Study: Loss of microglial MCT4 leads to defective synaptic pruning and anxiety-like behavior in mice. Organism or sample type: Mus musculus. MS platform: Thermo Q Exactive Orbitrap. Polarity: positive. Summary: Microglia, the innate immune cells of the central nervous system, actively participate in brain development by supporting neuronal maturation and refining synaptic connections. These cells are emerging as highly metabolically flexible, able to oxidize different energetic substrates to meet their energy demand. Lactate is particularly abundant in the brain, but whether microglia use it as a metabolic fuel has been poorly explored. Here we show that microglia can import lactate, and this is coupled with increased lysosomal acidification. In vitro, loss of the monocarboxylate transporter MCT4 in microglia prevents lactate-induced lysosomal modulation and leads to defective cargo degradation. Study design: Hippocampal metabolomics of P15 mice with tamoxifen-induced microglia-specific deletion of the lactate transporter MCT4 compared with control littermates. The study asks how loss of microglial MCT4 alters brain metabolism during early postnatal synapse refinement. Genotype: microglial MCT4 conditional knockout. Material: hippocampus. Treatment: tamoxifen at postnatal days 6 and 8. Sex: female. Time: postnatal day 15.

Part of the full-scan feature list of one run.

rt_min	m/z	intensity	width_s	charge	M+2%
1.16	111.522	1.8e5	8	-	-
1.16	96.961	1.7e5	68	-	-
1.16	171.006	1.3e5	17	-	-
1.16	131.534	1.1e5	20	-	-
1.16	188.458	1.1e5	10	-	-
1.16	154.486	1.0e5	9	-	-
1.16	127.050	7.1e4	9	-	-
1.16	157.021	6.6e4	3	-	-
1.16	112.021	6.5e4	9	-	-
1.16	103.034	5.7e4	7	-	-
1.16	130.492	4.9e4	18	-	-
1.16	264.990	4.3e4	13	-	-
1.16	168.964	4.1e4	10	-	-
1.16	131.969	3.9e4	7	-	-
1.16	127.972	3.5e4	8	-	-
1.16	233.960	3.4e4	3	-	-
1.16	227.201	3.3e4	5	-	-
1.16	121.027	3.2e4	3	-	-
1.16	105.021	3.0e4	3	-	-
1.17	178.991	1.0e5	8	-	-
1.17	110.016	2.4e5	7	-	-
1.17	90.523	9.5e4	10	-	-
1.17	101.509	5.6e4	24	-	-
1.17	77.043	4.7e4	5	-	-
1.17	120.015	3.9e4	4	-	-
1.18	82.022	3.0e5	26	-	-
1.18	367.150	2.3e5	5	1	-
1.18	217.105	1.6e5	5	-	-
1.18	112.520	9.4e4	6	-	-
1.18	181.123	3.4e4	5	-	-
1.18	104.030	5.6e5	22	-	-
1.18	123.041	3.8e5	21	1	-
1.18	110.024	2.8e5	20	-	-
1.18	109.524	2.2e5	11	-	-
1.18	146.981	1.9e5	34	-	-
1.18	155.987	1.8e5	19	-	-
1.18	212.012	1.4e5	11	-	-
1.18	195.123	9.9e4	6	-	-
1.18	94.546	9.9e4	9	-	-
1.18	164.067	5.9e4	13	-	-
1.18	111.537	4.9e4	8	-	-
1.18	137.000	4.8e4	18	-	-
1.18	194.022	4.8e4	4	-	-
1.18	153.033	4.4e4	4	-	-
1.18	199.015	4.2e4	4	-	-
1.18	168.010	3.9e4	7	-	-
1.18	215.980	3.7e4	6	-	-
1.18	130.522	3.2e4	2	-	-
1.19	168.016	2.6e5	12	-	-
1.19	111.541	2.2e5	17	-	-
1.19	113.960	1.4e5	7	-	-
1.19	103.050	1.1e5	69	-	-
1.19	283.019	4.7e4	6	-	-
1.19	97.065	3.7e4	10	-	-
1.19	123.049	2.3e5	16	-	-
1.19	102.031	1.6e5	9	-	-
1.19	240.180	4.5e4	4	-	-
1.19	129.959	3.3e4	2	-	-
1.20	102.533	3.6e5	16	-	-
1.20	89.506	2.5e5	5	-	-
1.20	130.534	1.6e5	15	-	-
1.20	193.974	1.3e5	9	-	-
1.20	110.025	1.2e5	13	-	-
1.20	154.967	8.0e4	31	-	-
1.20	180.471	7.7e4	8	-	-
1.20	380.887	4.3e4	9	-	-
1.20	247.965	4.3e4	3	-	-
1.20	124.087	3.7e4	3	-	-
1.20	91.529	3.7e4	4	-	-
1.21	88.509	4.0e5	24	-	-
1.21	328.915	2.7e5	10	-	-
1.21	102.037	1.8e5	6	-	-
1.21	247.943	1.2e5	8	-	-
1.21	213.983	1.0e5	10	-	-
1.21	261.917	9.9e4	8	-	-
1.21	260.011	8.6e4	14	-	-
1.21	99.514	8.6e4	20	-	-
1.21	231.084	7.7e4	7	-	-
1.21	120.966	5.9e4	17	-	-
1.21	200.985	5.5e4	8	-	-
1.21	339.860	5.1e4	19	-	-
1.21	237.955	5.0e4	3	-	-
1.21	245.945	4.9e4	14	-	-
1.21	155.001	4.5e4	7	-	-
1.21	366.865	4.5e4	12	-	-
1.21	180.160	4.1e4	5	-	-
1.21	314.849	3.7e4	3	-	-
1.21	177.980	3.7e4	4	-	-
1.21	236.995	3.6e4	4	-	-
1.21	167.107	3.5e4	3	-	-
1.21	195.138	3.3e4	2	-	-
1.21	89.002	3.2e4	3	-	-
1.21	148.531	3.1e4	3	-	-
1.21	131.049	3.1e4	6	-	-
1.22	196.017	6.2e5	11	1	-
1.22	171.993	4.9e5	21	-	-
1.22	208.039	2.8e5	7	-	-
1.22	312.943	2.2e5	8	-	-
1.22	151.036	1.9e5	48	-	-
1.22	209.946	1.7e5	8	-	-
